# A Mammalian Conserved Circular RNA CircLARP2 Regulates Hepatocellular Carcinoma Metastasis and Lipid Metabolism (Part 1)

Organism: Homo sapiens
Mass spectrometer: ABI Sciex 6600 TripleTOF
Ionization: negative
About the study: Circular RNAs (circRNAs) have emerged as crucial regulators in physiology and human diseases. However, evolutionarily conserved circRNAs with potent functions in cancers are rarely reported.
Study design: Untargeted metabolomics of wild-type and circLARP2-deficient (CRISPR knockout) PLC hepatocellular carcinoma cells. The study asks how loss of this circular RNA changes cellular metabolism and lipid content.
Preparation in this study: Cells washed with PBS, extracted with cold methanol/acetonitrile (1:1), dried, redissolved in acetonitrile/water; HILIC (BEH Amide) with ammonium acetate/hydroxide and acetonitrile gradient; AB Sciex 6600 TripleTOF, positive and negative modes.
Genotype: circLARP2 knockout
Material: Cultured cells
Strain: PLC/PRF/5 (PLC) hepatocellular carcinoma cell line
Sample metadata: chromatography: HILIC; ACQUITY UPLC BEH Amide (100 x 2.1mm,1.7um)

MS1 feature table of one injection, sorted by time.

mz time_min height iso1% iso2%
359.0347 7.90 2.5e3 - -
289.0304 7.91 6.4e3 - -
476.9607 7.91 5.8e3 - -
446.9509 7.91 3.0e3 - -
515.0162 7.91 2.0e3 - -
716.9537 7.91 1.3e3 - -
211.0028 7.92 6.0e3 - -
620.0525 7.92 5.5e3 - -
608.0825 7.92 4.5e3 22 -
694.9703 7.92 3.1e3 - -
173.0057 7.92 2.8e3 - -
354.9843 7.92 1.7e3 - -
830.0243 7.92 1.2e3 - -
210.9996 7.93 5.9e3 - -
401.7302 7.93 5.6e3 - -
322.0437 7.93 2.6e3 - -
444.9468 7.93 2.5e3 - -
408.9892 7.93 2.1e3 25 -
665.2153 7.93 1.3e3 - -
193.0261 7.93 1.2e3 - -
195.0520 7.93 1.1e3 - -
733.0245 7.93 1.1e3 - -
482.9589 7.94 6.8e3 12 -
424.9762 7.94 4.8e3 - -
362.0531 7.94 3.7e3 - -
319.0442 7.94 3.6e3 - -
444.9536 7.94 2.5e3 - -
549.0587 7.94 1.4e3 - -
850.9595 7.94 1.2e3 - -
545.9725 7.94 1.0e3 - -
535.0393 7.95 8.2e3 - -
272.0002 7.95 6.3e3 15 -
806.9921 7.95 4.5e3 - -
362.0476 7.95 2.9e3 - -
763.1918 7.95 2.6e3 - -
536.0269 7.95 2.0e3 - -
347.0415 7.95 1.6e3 - -
502.9220 7.95 1.5e3 - -
804.2199 7.95 1.2e3 - -
173.0108 7.96 3.9e3 - -
221.0576 7.96 3.4e3 - -
393.0074 7.96 1.5e3 - -
671.0064 7.96 1.2e3 - -
301.0480 7.96 1.0e3 - -
540.0587 7.97 2.1e3 - -
131.0785 7.97 1.8e3 - -
563.0266 7.97 1.7e3 - -
561.0149 7.97 1.4e3 - -
500.9519 7.97 1.1e3 - -
384.9837 7.98 7.6e3 25 -
194.9439 7.98 7.4e3 - -
401.0156 7.98 6.2e3 - -
522.9568 7.98 4.2e3 - -
640.1398 7.98 3.6e3 - -
154.0598 7.98 2.3e3 - -
546.9961 7.98 2.2e3 - -
238.8899 7.98 1.7e3 - -
685.1813 7.98 1.3e3 - -
136.9615 7.98 1.1e3 - -
308.9779 7.99 7.9e3 - -
610.1124 7.99 3.9e3 - -
296.9871 7.99 3.8e3 - -
350.1010 8.01 5.3e3 - -
229.0089 8.01 3.6e3 - -
388.9418 8.01 2.2e3 - -
674.0292 8.01 2.1e3 - -
378.9760 8.01 1.6e3 - -
556.0029 8.01 1.6e3 - -
332.0176 8.01 1.3e3 - -
508.9559 8.01 1.2e3 - -
611.1353 8.02 4.9e3 - -
217.0021 8.02 2.7e3 - -
388.1193 8.02 2.5e3 - -
711.0703 8.02 2.0e3 - -
402.7318 8.02 1.1e3 - -
394.9740 8.03 3.5e3 - -
587.0160 8.03 3.1e3 - -
583.0669 8.03 2.4e3 - -
622.5591 8.03 2.0e3 - -
668.0726 8.03 2.0e3 - -
527.9722 8.03 1.2e3 - -
601.0079 8.04 7.1e3 - -
272.9997 8.04 3.6e3 - -
336.8767 8.04 1.6e3 - -
338.9834 8.04 1.6e3 - -
129.0141 8.04 1.2e3 - -
198.9987 8.04 1.2e3 - -
584.0328 8.04 1.2e3 - -
577.2034 8.05 8.9e3 - -
363.0361 8.05 3.1e3 - -
184.0377 8.05 1.5e3 - -
618.0392 8.05 1.1e3 - -
414.8459 8.06 7.5e3 - -
484.1019 8.06 2.5e3 - -
380.0209 8.06 1.9e3 - -
622.5729 8.06 1.4e3 - -
636.0427 8.07 8.3e3 - -
328.0467 8.07 5.8e3 - -
942.1343 8.07 3.3e3 48 -
178.8830 8.07 2.1e3 - -
